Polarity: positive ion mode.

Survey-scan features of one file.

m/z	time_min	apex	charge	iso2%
537.612	2.69	8.1e3	3	-
556.930	2.69	7.7e3	-	-
672.350	2.69	6.4e3	2	-
833.889	2.69	6.2e3	2	-
409.724	2.69	5.5e3	2	-
550.939	2.69	3.6e3	3	-
578.306	2.69	3.4e3	1	-
825.911	2.69	3.0e3	1	-
628.834	2.69	3.0e3	2	-
413.457	2.69	3.0e3	-	-
427.191	2.69	2.9e3	-	-
413.708	2.69	2.9e3	-	-
426.937	2.69	2.8e3	2	-
413.956	2.69	2.6e3	-	-
852.863	2.69	2.5e3	2	-
306.146	2.69	2.4e3	-	-
826.398	2.69	2.3e3	1	-
409.219	2.69	2.3e3	-	-
563.588	2.69	2.3e3	3	-
844.882	2.69	2.2e3	2	-
575.299	2.70	4.9e3	3	-
512.606	2.70	2.8e3	3	-
639.341	2.70	2.2e3	-	-
328.652	2.70	5.1e3	2	-
560.258	2.70	3.4e3	2	-
552.270	2.70	2.6e3	2	-
777.880	2.71	5.8e3	2	-
759.178	2.71	5.4e3	-	-
328.658	2.71	5.2e3	2	-
373.841	2.71	4.3e3	3	-
777.628	2.71	3.9e3	2	-
393.757	2.71	3.1e3	-	-
207.125	2.71	2.5e3	-	-
701.710	2.71	2.5e3	3	-
608.817	2.71	2.4e3	2	-
758.569	2.71	2.3e3	-	-
759.573	2.71	2.3e3	-	-
319.167	2.71	2.1e3	-	-
147.091	2.71	1.2e4	1	-
437.865	2.71	1.2e4	3	-
